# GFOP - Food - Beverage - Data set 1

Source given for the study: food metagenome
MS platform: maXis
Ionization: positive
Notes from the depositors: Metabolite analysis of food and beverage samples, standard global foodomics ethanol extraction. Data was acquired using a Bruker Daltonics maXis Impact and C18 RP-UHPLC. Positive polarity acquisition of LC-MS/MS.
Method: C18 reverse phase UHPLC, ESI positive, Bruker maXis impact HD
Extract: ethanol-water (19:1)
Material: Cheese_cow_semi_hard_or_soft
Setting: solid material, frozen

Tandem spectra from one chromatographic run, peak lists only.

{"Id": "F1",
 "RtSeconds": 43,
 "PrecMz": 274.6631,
 "peakList": {"70.0663": 0.108,"72.0823": 0.175,"86.0988": 0.021,"91.0548": 0.053,"95.0599": 0.033,"98.0611": 0.081,"110.0466": 0.037,"110.0714": 0.597,"111.0748": 0.042,"113.0620": 0.043,"116.0686": 0.034,"119.0488": 0.021,"126.0556": 0.049,"129.1015": 0.022,"130.0853": 0.067,"136.0768": 0.103,"146.0763": 0.020,"156.0770": 1.000,"157.0767": 0.058,"166.0598": 0.043,"169.1355": 0.032,"171.1504": 0.058,"191.1283": 0.021,"207.1284": 0.042,"235.1191": 0.227,"253.1288": 0.229,"254.1319": 0.045}}

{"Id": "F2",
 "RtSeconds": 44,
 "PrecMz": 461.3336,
 "peakList": {"70.0665": 0.050,"86.0971": 0.059,"183.1504": 0.020,"229.1541": 1.000,"230.1575": 0.149,"231.1693": 0.132}}

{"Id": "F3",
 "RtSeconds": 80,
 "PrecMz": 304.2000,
 "peakList": {"70.0659": 0.115,"84.0810": 0.341,"110.0716": 1.000,"111.0743": 0.079,"129.1035": 0.096,"141.1049": 0.046,"166.0617": 0.217,"178.1347": 0.154,"197.1637": 0.105,"221.1385": 0.052,"223.1557": 0.143,"229.1534": 0.264,"230.1575": 0.059,"234.1269": 0.197,"235.1236": 0.068,"235.1455": 0.084,"251.1496": 0.143}}

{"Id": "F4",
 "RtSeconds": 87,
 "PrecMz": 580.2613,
 "peakList": {"70.0661": 0.176,"120.0817": 0.130,"185.0915": 0.065,"203.1036": 0.309,"213.0901": 0.089,"217.0822": 0.256,"217.1338": 1.000,"218.1344": 0.148,"221.1277": 0.075,"231.0989": 0.471,"235.0907": 0.083,"245.1284": 0.453,"246.1314": 0.118,"249.1232": 0.192,"318.1285": 0.063,"328.1660": 0.090,"336.1400": 0.170,"346.1271": 0.069,"346.1775": 0.368,"347.1844": 0.068,"360.1540": 0.103,"429.2140": 0.068,"457.2058": 0.061,"465.2005": 0.115,"466.2023": 0.058,"475.2138": 0.093,"562.2522": 0.126,"580.2615": 0.468}}

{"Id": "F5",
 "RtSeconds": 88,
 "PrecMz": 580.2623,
 "peakList": {"70.0661": 0.102,"120.0824": 0.163,"185.0897": 0.079,"203.0995": 0.103,"215.1415": 0.103,"217.0817": 0.145,"217.1332": 1.000,"218.1367": 0.122,"231.0993": 0.326,"235.0887": 0.079,"245.1281": 0.537,"246.1307": 0.071,"286.1780": 0.119,"295.1277": 0.083,"302.1478": 0.086,"318.1281": 0.112,"328.1690": 0.126,"336.1400": 0.166,"346.1762": 0.391,"360.1521": 0.069,"378.1653": 0.068,"457.2136": 0.084,"465.1955": 0.087,"475.2269": 0.185,"476.2235": 0.087,"483.2130": 0.074,"562.2456": 0.107,"580.2617": 0.565}}

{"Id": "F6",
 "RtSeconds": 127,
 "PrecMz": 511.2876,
 "peakList": {"70.0659": 0.147,"127.0872": 0.265,"130.0512": 0.065,"136.0611": 0.053,"147.0769": 0.210,"155.0813": 1.000,"156.0830": 0.113,"183.1489": 0.493,"184.1477": 0.059,"211.1431": 0.142,"212.1453": 0.054,"240.1711": 0.239,"252.1334": 0.078,"260.1598": 0.085,"268.1638": 0.144,"337.2247": 0.232,"338.2281": 0.048,"340.1873": 0.058,"357.2105": 0.193,"358.2202": 0.133,"365.2156": 0.120,"414.2308": 0.118,"511.2852": 0.304}}

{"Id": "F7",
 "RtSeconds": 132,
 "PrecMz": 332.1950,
 "peakList": {"70.0538": 0.052,"70.0676": 0.127,"72.0818": 0.097,"105.0357": 0.152,"110.0699": 0.234,"120.0768": 0.065,"129.1008": 0.094,"133.0046": 0.188,"138.0696": 0.054,"149.0591": 0.602,"153.1028": 0.066,"156.0772": 1.000,"157.0804": 0.064,"183.1492": 0.310,"235.1176": 0.305,"253.1292": 0.586,"254.1355": 0.081}}

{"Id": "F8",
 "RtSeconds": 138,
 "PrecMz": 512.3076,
 "peakList": {"70.0658": 0.048,"126.0541": 0.023,"155.0798": 0.043,"171.1504": 0.046,"195.1119": 0.067,"199.1062": 0.028,"199.1477": 0.024,"213.1210": 0.035,"217.1179": 0.691,"218.1196": 0.100,"240.1700": 0.021,"296.1552": 0.025,"314.1699": 1.000,"315.1720": 0.167,"411.2261": 0.047}}

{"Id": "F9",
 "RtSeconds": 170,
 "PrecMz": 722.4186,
 "peakList": {"110.0704": 0.099,"127.0880": 0.042,"229.1527": 0.144,"235.1228": 0.057,"244.1285": 0.055,"245.1155": 0.064,"251.1510": 0.066,"286.1364": 0.036,"320.1568": 0.068,"339.1994": 0.132,"342.1394": 0.043,"348.2051": 0.124,"357.2133": 0.069,"366.2118": 0.234,"367.2140": 0.078,"378.2011": 0.046,"392.1815": 0.094,"400.1843": 0.065,"407.2394": 0.054,"423.1829": 0.145,"424.1904": 0.071,"466.2772": 0.273,"467.2767": 0.089,"494.2706": 0.503,"495.2741": 0.154,"496.2805": 0.037,"607.3919": 0.036,"722.4189": 1.000}}

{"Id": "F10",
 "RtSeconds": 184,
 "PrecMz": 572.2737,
 "peakList": {"70.0659": 0.107,"104.0531": 0.045,"150.0582": 0.312,"169.1332": 0.975,"170.1365": 0.097,"181.0966": 0.167,"197.1279": 0.770,"198.1317": 0.098,"199.1082": 0.045,"209.0922": 0.269,"210.0975": 0.035,"227.1025": 0.040,"229.1181": 0.050,"247.1103": 1.000,"248.1141": 0.113,"249.1091": 0.047,"298.1760": 0.057,"308.1642": 0.041,"326.1699": 0.678,"327.1724": 0.137,"340.1332": 0.050,"344.1809": 0.029,"358.1416": 0.101,"359.1441": 0.041,"376.1524": 0.083,"377.1501": 0.027,"423.2248": 0.039,"572.2723": 0.230}}

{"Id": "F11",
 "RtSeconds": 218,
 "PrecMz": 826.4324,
 "peakList": {"183.1494": 0.110,"211.1446": 0.091,"212.1037": 0.114,"229.1558": 0.027,"268.1659": 0.030,"308.1614": 0.026,"309.1557": 0.041,"325.1880": 0.169,"326.1903": 0.025,"342.2391": 0.021,"355.1986": 0.025,"394.2462": 0.031,"405.2097": 0.045,"422.2411": 0.109,"423.2430": 0.021,"502.2518": 0.323,"503.2569": 0.089,"507.3290": 0.058,"535.3247": 0.115,"536.3287": 0.033,"566.2958": 0.030,"592.3467": 0.037,"616.2937": 0.058,"679.3775": 0.020,"713.3485": 0.108,"714.3500": 0.038,"809.4089": 0.027,"826.4324": 1.000}}

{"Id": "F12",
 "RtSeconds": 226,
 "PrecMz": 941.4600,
 "peakList": {"183.1499": 0.054,"211.1441": 0.047,"212.1034": 0.273,"309.1564": 0.080,"326.1757": 0.056,"355.1999": 0.034,"394.2452": 0.089,"405.2107": 0.040,"422.2412": 0.282,"423.2437": 0.069,"440.2142": 0.055,"479.2627": 0.074,"484.2426": 0.037,"502.2524": 0.815,"503.2559": 0.194,"504.2586": 0.037,"537.2668": 0.066,"566.2943": 0.038,"616.2949": 0.035,"650.3524": 0.102,"696.3226": 0.064,"707.3741": 0.054,"713.3479": 1.000,"714.3517": 0.374,"715.3540": 0.080,"794.4052": 0.053,"924.4366": 0.036,"941.4597": 0.635}}

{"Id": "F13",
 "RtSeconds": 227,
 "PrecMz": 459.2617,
 "peakList": {"70.0663": 0.188,"120.0816": 0.035,"166.0872": 0.027,"169.1340": 0.359,"170.1372": 0.038,"197.1287": 0.062,"215.1395": 0.303,"216.1425": 0.040,"217.1341": 0.139,"218.1378": 0.023,"245.1295": 0.030,"263.1396": 1.000,"264.1429": 0.168,"362.2079": 0.032}}

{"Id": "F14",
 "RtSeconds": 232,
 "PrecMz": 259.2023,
 "peakList": {"69.0720": 0.042,"72.0823": 0.261,"86.0975": 1.000,"87.0991": 0.037,"103.0547": 0.041,"120.0804": 0.053,"146.1187": 0.579,"147.1208": 0.054}}

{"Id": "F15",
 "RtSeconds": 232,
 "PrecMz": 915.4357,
 "peakList": {"116.0712": 0.236,"183.1502": 0.106,"184.1100": 0.167,"201.1236": 0.366,"212.1041": 1.000,"213.1083": 0.146,"247.1109": 0.259,"309.1557": 0.116,"422.2424": 0.259,"440.2156": 0.100,"546.3289": 0.100,"669.3235": 0.136,"678.3246": 0.127,"695.8312": 0.179,"696.3309": 0.154,"735.3428": 0.098,"743.8488": 0.170,"744.3473": 0.101,"792.3784": 0.101,"801.3792": 0.776,"801.8809": 0.696,"802.3798": 0.354,"802.8803": 0.131,"848.8924": 0.096,"857.9044": 0.224,"858.4013": 0.212,"858.9045": 0.138,"915.4376": 0.493}}

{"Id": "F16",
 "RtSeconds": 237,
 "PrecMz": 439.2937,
 "peakList": {"70.0666": 0.135,"86.0972": 0.116,"98.0598": 0.023,"110.0720": 0.028,"116.0708": 0.174,"120.0806": 0.047,"126.0558": 0.038,"129.1018": 0.036,"136.0760": 0.044,"156.0778": 0.024,"183.1498": 1.000,"184.1529": 0.096,"185.1651": 0.071,"197.1288": 0.022,"211.1449": 0.836,"212.1466": 0.075,"213.1603": 0.042,"229.1555": 0.311,"230.1626": 0.034,"231.1711": 0.023,"324.2299": 0.115,"325.2349": 0.038,"326.2070": 0.095,"327.2115": 0.023,"328.2256": 0.046,"439.2926": 0.074}}

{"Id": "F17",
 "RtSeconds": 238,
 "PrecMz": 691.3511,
 "peakList": {"104.0540": 0.029,"116.0714": 0.038,"173.1295": 0.123,"201.1245": 0.334,"202.1276": 0.040,"213.1243": 1.000,"214.1277": 0.123,"217.1358": 0.030,"245.1294": 0.039,"251.1225": 0.046,"287.1438": 0.023,"332.1652": 0.206,"333.1661": 0.038,"360.1937": 0.060,"451.2379": 0.034,"479.2354": 0.041}}

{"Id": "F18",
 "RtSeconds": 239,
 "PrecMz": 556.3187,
 "peakList": {"70.0667": 0.079,"86.0977": 0.024,"126.0556": 0.042,"169.1345": 0.097,"183.1502": 0.247,"184.1524": 0.026,"197.1297": 0.089,"199.1435": 0.021,"200.1399": 0.028,"211.1448": 0.451,"212.1485": 0.067,"213.1247": 0.054,"229.1555": 0.077,"247.1122": 1.000,"248.1155": 0.124,"249.1111": 0.047,"263.1401": 0.248,"264.1415": 0.037,"292.2005": 0.028,"310.2135": 0.104,"311.2183": 0.022,"326.2085": 0.070,"327.2116": 0.028,"346.1814": 0.042,"360.1937": 0.341,"361.1971": 0.060,"443.2318": 0.027,"556.3185": 0.115}}

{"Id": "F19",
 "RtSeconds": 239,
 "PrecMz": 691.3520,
 "peakList": {"104.0528": 0.022,"116.0712": 0.042,"173.1296": 0.123,"201.1239": 0.337,"202.1269": 0.044,"213.1239": 1.000,"214.1262": 0.136,"217.1333": 0.025,"245.1286": 0.049,"251.1204": 0.048,"287.1433": 0.030,"332.1654": 0.213,"333.1696": 0.027,"360.1934": 0.065,"451.2391": 0.035,"479.2353": 0.051}}

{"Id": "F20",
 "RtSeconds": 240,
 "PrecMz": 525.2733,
 "peakList": {"70.0666": 0.126,"72.0824": 0.022,"116.0714": 0.037,"120.0816": 0.076,"136.0763": 0.521,"137.0792": 0.034,"166.0870": 0.029,"169.1342": 0.052,"197.1301": 0.040,"213.1228": 0.023,"215.1405": 0.049,"217.1355": 0.136,"229.1535": 0.028,"233.1293": 0.109,"235.1449": 0.132,"245.1299": 0.064,"261.1248": 0.107,"263.1400": 1.000,"264.1426": 0.178,"265.1476": 0.034,"360.1906": 0.023,"362.2085": 0.041,"408.1959": 0.021,"426.2032": 0.036,"523.2517": 0.024}}

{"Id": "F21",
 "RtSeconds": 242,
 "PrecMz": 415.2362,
 "peakList": {"70.0667": 0.314,"71.0694": 0.020,"86.0975": 0.106,"125.0715": 0.088,"130.0652": 0.038,"132.0817": 0.037,"141.1030": 0.025,"144.0814": 0.063,"146.0604": 0.060,"159.0923": 0.368,"160.0953": 0.041,"170.0618": 0.030,"183.1500": 1.000,"184.1534": 0.122,"187.0887": 0.024,"188.0716": 0.635,"189.0748": 0.077,"205.0984": 0.339,"206.1003": 0.062,"211.1450": 0.163,"256.1460": 0.097,"257.1485": 0.021,"284.1426": 0.030,"301.1554": 0.115,"302.1558": 0.033,"318.1821": 0.215,"319.1875": 0.043,"415.2345": 0.066}}

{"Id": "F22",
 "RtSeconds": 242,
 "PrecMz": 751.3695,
 "peakList": {"136.0763": 0.094,"166.0870": 0.146,"169.1343": 0.098,"181.0981": 0.035,"197.1293": 0.132,"209.0925": 0.082,"233.1294": 0.186,"234.1327": 0.031,"261.1244": 0.348,"262.1276": 0.052,"263.1401": 0.543,"264.1432": 0.089,"326.1728": 0.394,"327.1757": 0.069,"342.1829": 0.053,"360.1940": 0.223,"361.1963": 0.049,"374.1729": 0.085,"390.1680": 0.028,"392.1839": 0.114,"461.2421": 0.154,"462.2457": 0.039,"489.2370": 0.801,"490.2400": 0.234,"491.2433": 0.046,"588.3051": 0.108,"589.3088": 0.038,"751.3698": 1.000}}

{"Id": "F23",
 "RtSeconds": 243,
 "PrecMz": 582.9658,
 "peakList": {"70.0665": 0.126,"110.0723": 0.333,"120.0813": 0.057,"129.1028": 0.205,"136.0765": 0.126,"166.0866": 0.096,"169.1347": 0.228,"181.0983": 0.076,"197.1294": 0.130,"209.0929": 0.061,"217.1341": 0.097,"226.1556": 0.282,"245.1307": 0.061,"261.1241": 0.061,"263.1404": 1.000,"264.1427": 0.156,"266.1623": 0.187,"274.1543": 0.061,"320.1642": 0.055,"326.1730": 0.121,"371.6906": 0.105,"377.1954": 0.113,"385.6878": 0.058,"389.2209": 0.064,"395.2068": 0.163,"526.2468": 0.126,"579.7949": 0.079,"580.2988": 0.065}}

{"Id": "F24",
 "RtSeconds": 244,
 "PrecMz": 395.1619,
 "peakList": {"70.0664": 0.082,"86.0975": 0.054,"91.0542": 0.049,"103.0557": 0.052,"110.0729": 0.046,"119.0500": 0.106,"120.0813": 1.000,"121.0855": 0.111,"129.1012": 0.060,"136.0759": 0.623,"137.0803": 0.048,"183.1485": 0.059,"236.1001": 0.102,"259.1057": 0.071,"261.1312": 0.046,"265.0502": 0.054,"273.1003": 0.054,"285.0776": 0.061,"310.1395": 0.057,"322.1264": 0.089,"334.1135": 0.048,"336.1188": 0.068,"354.1314": 0.102,"365.1667": 0.050,"368.1333": 0.074,"382.1322": 0.057,"386.1421": 0.049,"388.1571": 0.142}}

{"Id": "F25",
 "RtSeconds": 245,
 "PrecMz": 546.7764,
 "peakList": {"70.0665": 0.078,"84.0824": 0.065,"104.0539": 0.066,"120.0808": 0.041,"129.1030": 0.228,"144.0818": 0.037,"146.0606": 0.146,"159.0921": 0.195,"183.1502": 0.173,"188.0713": 1.000,"189.0782": 0.140,"205.0980": 0.272,"211.1449": 0.091,"217.0825": 0.040,"226.1557": 0.042,"229.1555": 0.176,"318.1816": 0.087,"325.6628": 0.040,"326.1689": 0.040,"345.1792": 0.043,"384.1924": 0.048,"410.2072": 0.039,"415.2362": 0.077,"428.2162": 0.051,"446.2264": 0.057,"462.2394": 0.047,"529.2635": 0.090,"536.2909": 0.042}}

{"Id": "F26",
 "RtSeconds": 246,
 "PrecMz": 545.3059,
 "peakList": {"70.0665": 0.089,"84.0817": 0.052,"104.0537": 0.076,"129.1028": 0.202,"132.0826": 0.036,"144.0795": 0.037,"146.0607": 0.161,"159.0928": 0.216,"183.1500": 0.202,"188.0714": 1.000,"189.0788": 0.138,"205.0983": 0.268,"206.1005": 0.039,"211.1450": 0.099,"226.1557": 0.051,"229.1553": 0.137,"240.1345": 0.043,"263.1407": 0.043,"318.1841": 0.077,"345.1762": 0.035,"383.1942": 0.038,"384.1922": 0.047,"415.2378": 0.084,"428.2165": 0.046,"446.2245": 0.046,"462.2378": 0.044,"511.2534": 0.041,"529.2651": 0.087}}

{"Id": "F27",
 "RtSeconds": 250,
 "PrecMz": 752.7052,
 "peakList": {"120.0816": 0.087,"147.0768": 0.108,"195.1119": 0.053,"197.1303": 0.067,"213.1255": 0.238,"227.1046": 0.064,"244.1300": 0.651,"245.1303": 0.140,"246.1268": 0.064,"263.1407": 0.071,"278.1532": 0.085,"296.1606": 0.108,"326.1709": 0.048,"326.2093": 0.086,"341.1833": 1.000,"342.1866": 0.207,"360.1940": 0.059,"363.1767": 0.058,"367.2332": 0.075,"395.2303": 0.111,"455.2533": 0.117,"516.7297": 0.118,"517.2347": 0.077,"526.2701": 0.112,"621.7958": 0.080,"622.2994": 0.079,"622.7975": 0.050,"670.2803": 0.100}}

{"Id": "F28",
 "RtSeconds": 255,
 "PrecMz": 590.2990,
 "peakList": {"104.0522": 0.035,"116.0713": 0.068,"120.0797": 0.157,"121.0834": 0.049,"136.0754": 0.060,"155.1165": 0.101,"169.1341": 0.047,"181.0969": 0.036,"197.1275": 0.037,"201.1068": 0.052,"203.1189": 0.175,"204.1214": 0.040,"213.1227": 1.000,"214.1256": 0.115,"215.1378": 0.347,"217.1324": 0.107,"229.0993": 0.077,"229.1535": 0.035,"231.1151": 0.163,"245.1286": 0.097,"263.1385": 0.085,"328.1620": 0.037,"360.1890": 0.085,"362.2037": 0.044,"376.1674": 0.213,"377.1714": 0.045,"459.2596": 0.042,"590.2986": 0.107}}

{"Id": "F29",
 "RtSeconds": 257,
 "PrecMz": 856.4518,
 "peakList": {"159.0910": 0.032,"185.1642": 0.097,"213.1588": 0.197,"214.1623": 0.026,"228.1325": 0.069,"256.1426": 0.097,"284.1378": 0.180,"285.1397": 0.033,"303.0964": 0.045,"320.1226": 0.115,"326.2420": 0.100,"327.2015": 0.045,"395.2650": 0.031,"398.1805": 0.041,"399.1659": 0.037,"417.1749": 1.000,"418.1779": 0.244,"419.1797": 0.044,"440.2844": 0.186,"441.2885": 0.049,"514.1955": 0.027,"531.2165": 0.213,"532.2205": 0.054,"537.3361": 0.053,"644.3015": 0.061,"723.4152": 0.031,"839.4268": 0.035,"856.4522": 0.459}}

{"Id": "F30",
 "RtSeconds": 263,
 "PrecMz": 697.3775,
 "peakList": {"86.0972": 0.059,"136.0754": 1.000,"137.0785": 0.118,"155.0806": 0.168,"175.1195": 0.098,"181.0967": 0.114,"183.1482": 0.112,"211.1427": 0.096,"240.1709": 0.082,"249.1584": 0.575,"250.1599": 0.100,"263.1366": 0.109,"266.1126": 0.063,"268.1641": 0.135,"277.1541": 0.385,"278.1570": 0.066,"292.1288": 0.137,"339.2354": 0.064,"349.1488": 0.069,"351.2017": 0.107,"360.1912": 0.117,"367.2333": 0.060,"379.1989": 0.065,"464.7526": 0.142,"465.2553": 0.088,"478.2661": 0.069,"530.3406": 0.109,"645.3648": 0.104}}
